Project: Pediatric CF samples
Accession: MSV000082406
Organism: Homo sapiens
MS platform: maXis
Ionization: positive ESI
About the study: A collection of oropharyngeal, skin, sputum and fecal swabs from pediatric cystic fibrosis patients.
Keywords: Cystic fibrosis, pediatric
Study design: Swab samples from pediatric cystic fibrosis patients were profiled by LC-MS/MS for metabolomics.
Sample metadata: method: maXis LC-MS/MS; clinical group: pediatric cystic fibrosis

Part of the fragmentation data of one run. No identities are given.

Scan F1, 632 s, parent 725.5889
725.587; 100 / 505.328; 8 / 447.288; 8 / 621.430; 6 / 284.264; 6 / 117.086; 5 / 283.264; 5 / 233.171; 4 / 554.875; 4 / 389.241; 4 / 371.235; 4 / 467.316; 4 / 722.646; 4 / 285.272; 3 / 679.452; 3 / 723.564; 3 / 199.162; 3 / 186.116; 3 / 197.119; 3 / 267.156; 3 / 496.852; 3 / 108.084; 3 / 115.071; 3 / 448.290; 3 / 401.234; 2 / 680.464; 2 / 251.191; 2 / 235.165; 2 / 722.520; 2 / 175.128; 2 / 360.249; 2 / 574.374; 2 / 99.077; 2 / 390.260; 2 / 143.108; 2 / 279.148; 2

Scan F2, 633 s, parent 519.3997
235.128; 100 / 519.394; 25 / 517.390; 14 / 236.135; 12 / 233.114; 11 / 193.085; 6 / 235.184; 5 / 460.212; 4 / 473.303; 4 / 234.115; 4 / 283.108; 4 / 516.350; 4 / 221.109; 3 / 417.312; 3

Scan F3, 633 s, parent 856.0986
856.104; 100 / 233.169; 91 / 175.131; 83 / 853.622; 81 / 852.713; 70 / 854.124; 44 / 157.119; 42 / 853.707; 42 / 283.262; 35 / 215.159; 34 / 258.162; 32 / 591.379; 28 / 795.548; 27 / 533.332; 25 / 737.500; 24 / 203.124; 24 / 475.291; 23 / 852.629; 23 / 852.588; 23 / 117.087; 22 / 319.211; 22 / 87.037; 22 / 389.298; 22 / 293.203; 21 / 349.255; 21 / 707.457; 20 / 100.082; 20 / 649.412; 19 / 715.466; 19 / 407.303; 19 / 563.910; 19 / 328.746; 18 / 331.246; 18 / 732.540; 18 / 618.955; 18 / 337.225; 17

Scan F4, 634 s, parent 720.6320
283.261; 100 / 720.630; 55 / 284.264; 22 / 117.087; 16 / 717.486; 14 / 175.130; 11 / 718.497; 7 / 621.422; 7 / 309.229; 6 / 447.287; 5 / 233.174; 5 / 379.246; 5 / 337.102; 4 / 679.463; 4 / 115.071; 4 / 563.381; 4 / 133.083; 4 / 363.247; 4 / 221.136; 4 / 718.612; 4 / 283.219; 3 / 234.173; 3 / 407.292; 3 / 327.285; 3 / 505.341; 3 / 157.115; 3 / 271.266; 3 / 448.289; 3 / 522.884; 3 / 331.225; 3 / 545.353; 3 / 650.562; 3 / 678.468; 3 / 380.247; 3 / 207.133; 3 / 244.162; 2

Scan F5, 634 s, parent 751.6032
751.604; 100 / 311.293; 25 / 749.518; 22 / 309.276; 17 / 749.585; 9 / 312.294; 9 / 748.585; 7 / 310.280; 7 / 171.137; 5 / 749.642; 5 / 227.196; 4 / 173.090; 3 / 747.655; 3 / 188.150; 3 / 107.080; 3 / 361.228; 3 / 283.256; 3 / 580.402; 3 / 157.081; 3 / 617.376; 3 / 337.106; 3 / 213.125; 3 / 377.230; 3 / 583.414; 2 / 464.344; 2 / 155.079; 2 / 485.279; 2 / 125.090; 2 / 587.208; 2 / 195.171; 2 / 243.159; 2 / 199.167; 2 / 421.220; 2 / 465.334; 2 / 255.132; 2 / 284.175; 2

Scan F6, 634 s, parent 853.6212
853.622; 100 / 175.130; 68 / 233.171; 37 / 157.121; 35 / 851.602; 32 / 200.120; 26 / 283.260; 25 / 850.708; 25 / 159.135; 24 / 273.208; 24 / 475.284; 24 / 145.076; 23 / 117.086; 22 / 788.603; 21 / 87.037; 21 / 115.072; 21 / 851.684; 19 / 175.096; 19 / 586.420; 19 / 849.694; 19 / 511.350; 17 / 587.415; 17 / 225.166; 17 / 425.313; 17 / 229.141; 17 / 395.263; 15 / 470.326; 15 / 389.279; 15 / 465.346; 15 / 462.392; 15 / 526.441; 15 / 307.274; 15 / 293.199; 15 / 226.950; 15 / 291.217; 14 / 444.143; 14

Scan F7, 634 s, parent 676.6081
365.134; 100 / 283.261; 83 / 337.102; 47 / 199.166; 10 / 284.266; 8 / 366.137; 7 / 673.464; 5 / 325.269; 4 / 151.108; 4 / 363.214; 4 / 361.233; 3 / 674.514; 3 / 506.388; 3 / 109.098; 3 / 133.100; 3 / 172.117; 3 / 127.144; 3 / 391.239; 3 / 278.156; 3 / 419.235; 3 / 579.467; 3 / 365.088; 3 / 161.088; 3 / 375.295; 2 / 118.088; 2 / 285.268; 2 / 442.290; 2 / 127.037; 2 / 227.173; 2 / 335.216; 2 / 409.274; 2 / 421.347; 2 / 296.279; 2 / 298.099; 2 / 674.474; 2 / 413.303; 2

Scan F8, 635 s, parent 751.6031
751.603; 100 / 749.516; 31 / 311.289; 20 / 310.281; 15 / 309.279; 9 / 437.218; 7 / 617.384; 6 / 748.655; 5 / 749.590; 5 / 211.092; 5 / 617.420; 4 / 217.156; 4 / 312.295; 4 / 227.196; 4 / 562.428; 4 / 748.564; 3 / 353.234; 3 / 747.581; 3 / 749.831; 3 / 337.106; 3 / 177.159; 3 / 185.098; 3 / 469.343; 3 / 442.312; 3 / 124.997; 2 / 613.492; 2 / 235.133; 2 / 227.124; 2 / 425.269; 2 / 365.144; 2 / 165.107; 2 / 615.464; 2 / 711.358; 2 / 215.137; 2 / 247.171; 2 / 275.198; 2

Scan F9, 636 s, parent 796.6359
796.635; 100 / 311.290; 24 / 310.287; 20 / 117.090; 10 / 794.483; 9 / 175.131; 8 / 331.206; 8 / 337.114; 8 / 794.581; 7 / 312.281; 7 / 111.078; 7 / 309.276; 7 / 658.438; 7 / 677.450; 6 / 485.277; 6 / 793.580; 5 / 562.414; 5 / 249.200; 5 / 262.197; 5 / 627.470; 5 / 263.198; 5 / 657.432; 5 / 351.159; 5 / 445.292; 5 / 447.298; 5 / 483.395; 5 / 637.468; 5 / 561.411; 5 / 689.500; 5 / 496.349; 5 / 317.170; 5 / 234.136; 5 / 512.347; 4 / 716.480; 4 / 233.110; 4 / 607.458; 4

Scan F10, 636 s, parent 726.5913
726.591; 100 / 657.437; 12 / 284.265; 11 / 199.168; 11 / 724.590; 10 / 525.354; 9 / 709.538; 8 / 563.376; 8 / 227.128; 8 / 397.215; 7 / 622.419; 6 / 322.200; 6 / 285.265; 6 / 723.577; 6 / 467.312; 6 / 468.321; 5 / 679.456; 5 / 505.332; 5 / 186.128; 5 / 342.712; 4 / 447.289; 4 / 698.470; 4 / 439.284; 4 / 724.516; 4 / 117.088; 4 / 448.291; 4 / 723.493; 4 / 437.279; 4 / 132.984; 4 / 389.249; 4 / 554.373; 4 / 380.747; 4 / 231.094; 4 / 95.079; 4 / 237.167; 4 / 205.201; 4

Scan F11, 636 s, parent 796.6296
796.634; 100 / 309.275; 10 / 310.278; 9 / 793.576; 8 / 311.279; 8 / 485.278; 7 / 505.335; 7 / 729.482; 7 / 389.249; 6 / 408.303; 6 / 408.258; 6 / 795.072; 6 / 409.276; 5 / 515.408; 5 / 313.300; 5 / 227.194; 5 / 677.451; 5 / 250.123; 5 / 792.691; 5 / 793.540; 5 / 679.449; 5 / 312.298; 5 / 661.424; 5 / 621.413; 4 / 175.130; 4 / 183.113; 4 / 226.959; 4 / 337.100; 4 / 657.450; 4 / 793.404; 4 / 241.159; 4 / 265.110; 4 / 473.339; 4 / 456.310; 4 / 166.090; 4 / 447.295; 4

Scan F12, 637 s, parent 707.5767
365.134; 100 / 707.576; 76 / 366.140; 19 / 705.503; 10 / 312.299; 10 / 311.292; 7 / 227.200; 7 / 704.502; 6 / 108.083; 6 / 310.295; 6 / 337.112; 6 / 219.201; 6 / 310.275; 6 / 175.125; 5 / 316.227; 5 / 575.385; 5 / 147.111; 4 / 161.131; 4 / 221.145; 4 / 247.203; 4 / 317.166; 4 / 238.144; 4 / 223.203; 4 / 130.055; 4 / 229.119; 4 / 437.331; 4 / 271.156; 4 / 138.109; 3 / 599.420; 3 / 135.112; 3 / 229.163; 3 / 255.233; 3 / 315.035; 3 / 347.260; 3 / 384.269; 3 / 218.151; 3

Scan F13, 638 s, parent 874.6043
874.601; 100 / 871.631; 67 / 175.129; 48 / 389.249; 38 / 871.128; 37 / 737.499; 27 / 273.183; 25 / 872.134; 24 / 872.650; 23 / 447.290; 23 / 872.608; 21 / 233.172; 20 / 159.133; 20 / 679.454; 20 / 115.074; 18 / 853.571; 17 / 621.417; 16 / 117.085; 15 / 302.206; 14 / 157.100; 13 / 244.159; 13 / 271.209; 13 / 680.468; 13 / 186.115; 13 / 503.327; 13 / 563.401; 12 / 563.360; 12 / 99.075; 12 / 234.176; 12 / 505.327; 11 / 157.115; 11 / 575.373; 11 / 291.207; 11 / 871.535; 10 / 197.113; 10 / 448.295; 10

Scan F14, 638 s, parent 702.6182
309.276; 100 / 310.282; 33 / 311.292; 25 / 365.140; 21 / 417.218; 21 / 261.140; 12 / 699.545; 12 / 545.411; 10 / 700.483; 10 / 189.161; 8 / 177.116; 8 / 700.588; 6 / 312.298; 6 / 373.235; 5 / 117.089; 5 / 418.230; 5 / 419.232; 5 / 125.105; 4 / 591.408; 4 / 633.403; 4 / 97.096; 4 / 196.098; 4 / 319.216; 4 / 233.112; 4 / 700.531; 4 / 337.299; 4 / 531.391; 4 / 599.427; 4 / 475.559; 4 / 291.196; 4 / 419.340; 4 / 503.400; 4 / 387.273; 4 / 409.334; 4 / 123.112; 4 / 384.811; 4

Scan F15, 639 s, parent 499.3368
499.334; 100 / 496.401; 17 / 136.083; 12 / 365.137; 11 / 433.024; 10 / 175.106; 8 / 219.141; 8 / 497.416; 8 / 217.115; 7 / 296.968; 6 / 298.277; 6 / 243.134; 6 / 153.086; 6 / 215.099; 6 / 255.222; 6 / 456.207; 6 / 193.994; 6 / 243.092; 5 / 177.089; 5

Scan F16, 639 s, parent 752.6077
752.605; 100 / 749.541; 12 / 750.518; 9 / 311.285; 7 / 525.870; 7 / 353.227; 6 / 444.284; 6 / 749.612; 6 / 411.359; 5 / 389.261; 5 / 321.270; 5 / 465.328; 5 / 561.407; 5 / 749.650; 5 / 351.227; 4 / 427.309; 4 / 748.557; 4 / 337.159; 4 / 361.244; 4 / 616.563; 4 / 155.088; 4 / 384.359; 4 / 287.090; 4 / 445.228; 4 / 181.086; 4 / 227.141; 4 / 310.279; 4 / 137.133; 4 / 402.270; 4 / 312.282; 4 / 750.592; 4 / 395.361; 4 / 317.175; 4 / 175.032; 4 / 339.320; 4 / 162.130; 4

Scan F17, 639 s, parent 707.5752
707.577; 100 / 365.132; 74 / 366.138; 17 / 311.288; 13 / 705.561; 11 / 309.278; 11 / 705.504; 10 / 133.083; 8 / 499.333; 8 / 311.224; 8 / 337.102; 8 / 310.328; 7 / 641.447; 6 / 409.268; 6 / 325.291; 5 / 143.083; 5 / 225.106; 5 / 283.271; 5 / 704.481; 5 / 233.130; 5 / 367.144; 5 / 400.320; 5 / 227.203; 5 / 226.944; 5 / 315.301; 5 / 642.114; 5 / 147.128; 5 / 310.300; 5 / 571.386; 5 / 247.201; 4 / 281.171; 4 / 337.172; 4 / 198.103; 4 / 311.186; 4 / 155.105; 4 / 199.139; 4

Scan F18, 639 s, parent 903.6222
903.621; 100 / 900.663; 71 / 901.153; 70 / 901.630; 53 / 273.183; 52 / 175.131; 45 / 621.424; 40 / 505.334; 40 / 117.085; 38 / 900.137; 37 / 157.118; 36 / 564.374; 36 / 795.548; 29 / 563.386; 29 / 561.404; 27 / 233.169; 26 / 186.122; 25 / 331.236; 23 / 101.093; 23 / 735.489; 22 / 679.454; 22 / 302.711; 21 / 309.275; 21 / 389.245; 21 / 291.215; 20 / 302.205; 20 / 447.296; 20 / 737.493; 19 / 901.764; 19 / 902.117; 19 / 217.185; 18 / 215.152; 17 / 899.632; 17 / 177.110; 16 / 448.284; 16 / 622.422; 15

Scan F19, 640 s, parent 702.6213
309.275; 100 / 311.287; 21 / 699.553; 12 / 417.226; 11 / 310.280; 10 / 699.470; 8 / 365.129; 8 / 261.140; 8 / 700.539; 8 / 387.263; 6 / 635.579; 6 / 149.137; 5 / 223.089; 4 / 89.052; 4 / 545.407; 4 / 433.335; 4 / 557.423; 4 / 195.120; 4 / 356.067; 4 / 664.633; 4 / 631.426; 4 / 635.422; 4 / 702.621; 4 / 700.488; 4 / 133.084; 4 / 291.139; 4 / 233.073; 3 / 287.123; 3 / 403.249; 3 / 419.245; 3 / 563.409; 3 / 386.328; 3 / 297.274; 3 / 567.499; 3 / 594.400; 3 / 339.174; 3

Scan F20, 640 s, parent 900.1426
233.173; 100 / 175.129; 94 / 900.145; 94 / 244.163; 88 / 186.119; 74 / 117.087; 71 / 273.184; 66 / 157.118; 66 / 897.674; 62 / 291.212; 52 / 898.168; 50 / 215.147; 44 / 505.333; 43 / 115.072; 39 / 302.206; 36 / 737.500; 35 / 328.748; 32 / 331.223; 32 / 621.416; 29 / 447.290; 27 / 679.453; 27 / 99.076; 25 / 206.138; 24 / 367.267; 24 / 465.340; 23 / 264.179; 22 / 270.707; 22 / 563.372; 21 / 262.192; 21 / 680.462; 20 / 251.187; 18 / 445.271; 17 / 418.288; 17 / 795.539; 16 / 349.258; 16 / 473.854; 16

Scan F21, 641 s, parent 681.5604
681.562; 100 / 365.134; 80 / 337.100; 31 / 366.137; 20 / 338.104; 11 / 367.139; 10 / 679.555; 8 / 199.167; 7 / 283.260; 5 / 401.221; 4 / 183.097; 4 / 678.510; 4 / 284.265; 4 / 679.477; 3 / 221.117; 3 / 339.104; 3 / 109.100; 3 / 285.269; 3 / 263.163; 3 / 209.111; 3 / 101.104; 3 / 370.234; 3 / 369.240; 3 / 218.192; 2 / 264.168; 2 / 298.281; 2 / 166.087; 2 / 268.157; 2 / 398.268; 2 / 147.112; 2 / 312.307; 2 / 345.236; 2 / 283.142; 2 / 243.098; 2 / 496.807; 2 / 121.103; 2

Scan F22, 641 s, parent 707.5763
707.577; 100 / 365.134; 89 / 311.288; 25 / 366.133; 18 / 705.495; 13 / 704.502; 11 / 705.561; 8 / 310.278; 7 / 312.289; 7 / 587.434; 5 / 505.390; 5 / 211.113; 5 / 253.207; 5 / 309.284; 5 / 95.067; 4 / 121.058; 4 / 522.475; 4 / 705.965; 4 / 196.180; 4 / 189.107; 4 / 550.399; 4 / 587.625; 4 / 304.012; 4 / 550.478; 4 / 583.394; 4 / 108.080; 4 / 293.216; 3 / 163.147; 3 / 199.143; 3 / 211.179; 3 / 239.143; 3 / 133.079; 3 / 407.176; 3 / 397.361; 3 / 305.176; 3 / 297.131; 3

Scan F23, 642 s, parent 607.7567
505.326; 100 / 447.295; 87 / 233.170; 76 / 605.465; 63 / 175.130; 62 / 117.089; 58 / 291.216; 50 / 563.375; 46 / 445.274; 45 / 115.072; 44 / 438.792; 44 / 389.245; 43 / 605.424; 41 / 215.142; 37 / 337.104; 37 / 506.335; 35 / 371.245; 34 / 574.889; 33 / 214.133; 32 / 349.264; 31 / 234.179; 28 / 409.766; 28 / 438.281; 28 / 195.802; 27 / 227.198; 26 / 381.249; 26 / 186.119; 26 / 409.263; 26 / 556.381; 24 / 387.230; 23 / 448.284; 23 / 553.390; 23 / 604.407; 22 / 313.195; 21 / 302.706; 21 / 604.488; 21

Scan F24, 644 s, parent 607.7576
175.131; 100 / 447.293; 96 / 233.174; 81 / 117.088; 80 / 505.336; 73 / 389.245; 70 / 563.381; 70 / 506.339; 57 / 605.485; 50 / 157.115; 48 / 605.443; 45 / 380.241; 43 / 438.286; 39 / 445.273; 37 / 244.165; 36 / 448.293; 35 / 215.143; 32 / 456.324; 29 / 234.174; 27 / 503.331; 26 / 583.392; 24 / 371.237; 24 / 554.366; 23 / 115.068; 22 / 331.206; 20 / 496.323; 20 / 561.347; 20 / 255.146; 19 / 409.267; 19 / 467.832; 19 / 605.553; 17 / 273.190; 17 / 173.129; 16 / 186.126; 16 / 409.763; 16

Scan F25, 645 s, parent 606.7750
505.334; 100 / 447.294; 83 / 175.128; 79 / 233.173; 77 / 389.251; 72 / 117.087; 66 / 115.074; 48 / 186.120; 43 / 563.374; 38 / 313.194; 36 / 291.216; 29 / 157.098; 28 / 445.283; 26 / 371.242; 25 / 342.211; 25 / 564.374; 24 / 380.242; 23 / 604.440; 22 / 438.285; 22 / 409.264; 21 / 448.287; 19 / 118.089; 18 / 349.268; 18 / 215.160; 18 / 176.134; 18 / 157.123; 17 / 603.421; 16 / 437.289; 15 / 173.124; 15 / 310.216; 15 / 561.367; 15 / 262.259; 15 / 337.102; 15 / 234.176; 14 / 525.332; 14

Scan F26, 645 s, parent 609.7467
609.748; 100 / 447.291; 64 / 389.246; 43 / 563.379; 41 / 233.172; 36 / 607.468; 34 / 505.333; 30 / 409.269; 30 / 157.118; 20 / 175.128; 19 / 564.376; 18 / 255.157; 18 / 331.208; 18 / 293.170; 18 / 429.284; 18 / 337.096; 17 / 186.118; 17 / 117.087; 17 / 496.332; 17 / 507.339; 16 / 380.238; 16 / 467.302; 15 / 438.284; 14 / 574.387; 14 / 291.212; 13 / 371.238; 13 / 595.451; 13 / 197.112; 13 / 506.347; 12 / 226.949; 11 / 400.269; 11 / 561.357; 10

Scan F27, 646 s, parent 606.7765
117.087; 100 / 175.130; 70 / 505.332; 67 / 233.170; 58 / 447.293; 56 / 389.252; 55 / 563.377; 54 / 506.340; 34 / 467.314; 31 / 438.287; 24 / 445.276; 22 / 409.270; 22 / 291.216; 21 / 313.196; 20 / 564.377; 20 / 603.453; 19 / 365.133; 19 / 380.245; 18 / 157.120; 18 / 262.249; 18 / 503.323; 18 / 380.746; 17 / 448.301; 17 / 331.206; 17 / 322.201; 17 / 388.241; 16 / 604.455; 15 / 273.178; 15 / 429.275; 15 / 176.135; 14 / 244.162; 14 / 314.195; 13 / 561.363; 13 / 426.318; 12 / 387.240; 12

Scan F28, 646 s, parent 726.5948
726.594; 100 / 262.251; 9 / 723.570; 8 / 284.267; 7 / 724.505; 6 / 447.294; 5 / 119.083; 4 / 145.100; 4 / 283.259; 4 / 621.408; 4 / 285.265; 4 / 397.375; 3 / 186.120; 3 / 127.073; 3 / 371.257; 3 / 661.436; 3 / 438.288; 3 / 275.171; 3 / 275.200; 3 / 469.302; 3 / 707.639; 3 / 407.266; 2 / 442.341; 2 / 483.018; 2 / 515.384; 2 / 495.834; 2 / 229.111; 2 / 175.145; 2 / 377.916; 2 / 353.154; 2 / 385.206; 2 / 263.253; 2 / 307.277; 2 / 377.303; 2 / 389.165; 2 / 178.126; 2

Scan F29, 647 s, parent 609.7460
609.745; 100 / 505.332; 56 / 563.374; 44 / 389.249; 42 / 447.290; 39 / 496.329; 34 / 607.479; 34 / 409.265; 34 / 175.131; 33 / 117.088; 30 / 233.171; 29 / 607.529; 25 / 371.237; 22 / 390.254; 20 / 438.288; 20 / 448.299; 19 / 147.115; 18 / 467.811; 18 / 291.214; 17 / 545.360; 17 / 215.140; 17 / 307.260; 15 / 409.771; 15 / 195.098; 15 / 467.307; 14 / 313.194; 14 / 487.328; 13 / 561.360; 12 / 445.287; 12 / 157.121; 12 / 321.202; 12 / 497.330; 12 / 525.850; 11 / 438.791; 10 / 331.216; 10 / 380.246; 10

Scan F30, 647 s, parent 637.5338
637.537; 100 / 325.198; 28 / 199.166; 21 / 337.112; 13 / 635.511; 13 / 635.430; 11 / 423.360; 10 / 284.266; 9 / 385.236; 9 / 135.076; 8 / 133.095; 8 / 100.108; 7 / 216.181; 6 / 197.117; 6 / 93.062; 6 / 275.168; 6 / 479.383; 6 / 159.119; 6 / 232.091; 5 / 384.285; 5 / 155.102; 5 / 233.084; 5 / 395.366; 5 / 603.466; 5 / 123.077; 5 / 227.179; 5 / 244.140; 5 / 105.065; 5 / 119.125; 4 / 157.118; 4 / 184.011; 4 / 284.811; 4 / 337.076; 4 / 283.257; 4 / 121.092; 4 / 338.110; 4

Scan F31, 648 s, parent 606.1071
447.295; 100 / 505.333; 91 / 563.377; 83 / 389.249; 81 / 117.087; 69 / 603.451; 66 / 233.169; 66 / 175.130; 56 / 186.122; 53 / 438.288; 44 / 564.380; 42 / 313.196; 39 / 503.319; 36 / 506.336; 36 / 291.215; 35 / 273.185; 34 / 331.204; 34 / 390.256; 34 / 602.456; 33 / 351.232; 30 / 395.362; 29 / 467.309; 26 / 496.334; 26 / 448.295; 25 / 255.155; 25 / 157.119; 23 / 319.186; 22 / 322.206; 22 / 429.280; 22 / 380.747; 21 / 604.478; 21 / 317.172; 20 / 350.212; 20 / 504.318; 19

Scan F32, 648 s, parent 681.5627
681.563; 100 / 365.135; 81 / 337.104; 45 / 366.138; 20 / 338.106; 12 / 679.557; 6 / 679.469; 4 / 367.140; 4 / 283.261; 3 / 369.234; 3 / 267.121; 3 / 174.103; 2 / 153.091; 2 / 429.325; 2 / 149.129; 2 / 401.218; 2 / 233.074; 2 / 259.163; 2 / 285.272; 2 / 678.476; 2 / 263.115; 2 / 499.356; 2

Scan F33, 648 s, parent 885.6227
885.619; 100 / 157.120; 46 / 883.704; 41 / 175.130; 33 / 117.088; 31 / 233.178; 27 / 882.652; 27 / 115.070; 23 / 203.124; 21 / 176.135; 21 / 342.752; 18 / 786.549; 18 / 101.095; 17 / 200.115; 17 / 177.112; 16 / 883.151; 16 / 224.176; 16 / 556.408; 15 / 505.363; 15 / 881.729; 14 / 883.583; 14 / 244.165; 13 / 371.235; 13 / 227.160; 13 / 359.202; 12 / 435.291; 12 / 447.330; 12 / 644.455; 12 / 563.383; 12 / 719.490; 11 / 329.250; 11 / 229.138; 11 / 407.302; 11 / 436.319; 11 / 258.158; 11 / 833.596; 11

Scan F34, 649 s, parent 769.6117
769.609; 100 / 767.602; 34 / 283.265; 16 / 284.264; 14 / 765.578; 9 / 766.573; 9 / 429.335; 7 / 217.196; 6 / 153.089; 5 / 369.221; 5 / 765.667; 5 / 415.242; 5 / 425.331; 5 / 527.402; 5 / 485.296; 4 / 568.847; 4 / 282.184; 4 / 430.331; 4 / 161.078; 4 / 474.300; 4 / 631.430; 4 / 175.135; 4 / 514.355; 4 / 79.050; 4 / 177.113; 4 / 193.116; 4 / 536.397; 4 / 157.098; 4 / 365.159; 4 / 152.149; 4 / 765.710; 3 / 236.128; 3 / 95.043; 3 / 285.260; 3 / 766.657; 3 / 154.128; 3

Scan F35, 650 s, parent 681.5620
681.563; 100 / 365.133; 56 / 337.102; 22 / 366.137; 15 / 338.103; 9 / 679.544; 5 / 283.264; 5 / 401.232; 4 / 284.264; 3 / 367.141; 2 / 645.442; 2 / 285.265; 2 / 678.498; 2 / 267.123; 2 / 279.159; 2 / 677.603; 1 / 678.597; 1 / 429.338; 1 / 678.476; 1 / 284.229; 1 / 341.207; 1 / 221.152; 1 / 603.480; 1 / 319.254; 1 / 385.171; 1 / 119.083; 1 / 368.235; 1 / 115.064; 1

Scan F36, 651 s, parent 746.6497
309.277; 100 / 310.281; 25 / 262.252; 9 / 744.841; 8 / 746.646; 8 / 311.295; 4 / 545.512; 4 / 743.567; 3 / 438.283; 3 / 263.247; 3 / 389.240; 3 / 743.523; 3 / 467.315; 3 / 496.329; 2 / 337.104; 2 / 466.296; 2 / 353.306; 2

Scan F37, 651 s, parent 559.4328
275.159; 100 / 276.162; 20 / 559.432; 15 / 261.147; 8 / 303.191; 6 / 411.366; 4 / 149.130; 3 / 430.343; 3 / 277.160; 3 / 325.200; 2 / 152.107; 2 / 111.031; 2

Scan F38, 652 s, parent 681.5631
681.564; 100 / 365.134; 92 / 337.102; 38 / 366.135; 15 / 679.543; 11 / 283.260; 10 / 367.138; 6 / 338.108; 5 / 643.430; 5 / 284.263; 4 / 285.264; 3 / 401.229; 3 / 365.086; 2 / 644.424; 2 / 399.245; 2 / 645.442; 2 / 369.240; 2 / 263.159; 2

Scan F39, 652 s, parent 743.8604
309.277; 100 / 562.517; 38 / 544.512; 27 / 262.252; 22 / 724.575; 20 / 233.170; 15 / 175.130; 14 / 545.510; 13 / 621.423; 13 / 679.463; 12 / 310.284; 11 / 563.521; 10 / 725.576; 10 / 157.121; 10 / 447.291; 9 / 737.503; 9 / 741.576; 8 / 563.374; 8 / 115.071; 8 / 409.262; 7 / 291.215; 7 / 117.088; 7 / 389.242; 7 / 505.338; 6 / 564.533; 6 / 680.453; 5 / 532.505; 5 / 177.115; 5 / 315.286; 5 / 525.342; 5 / 186.121; 4 / 251.184; 4 / 215.160; 4 / 546.362; 4 / 467.310; 4 / 608.485; 4

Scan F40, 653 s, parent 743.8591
309.276; 100 / 724.570; 54 / 562.520; 52 / 544.507; 48 / 233.173; 26 / 262.249; 25 / 725.571; 18 / 563.526; 16 / 447.293; 16 / 310.288; 15 / 545.504; 15 / 175.129; 15 / 505.339; 14 / 621.410; 13 / 741.563; 12 / 389.248; 12 / 157.119; 11 / 741.520; 11 / 117.087; 10 / 737.496; 10 / 496.327; 9 / 506.333; 9 / 244.158; 9 / 546.519; 8 / 533.511; 7 / 679.461; 7 / 115.072; 6 / 177.109; 6 / 291.216; 6 / 563.375; 6 / 409.263; 6 / 532.512; 6 / 292.220; 6 / 738.508; 5 / 564.521; 5 / 445.268; 5
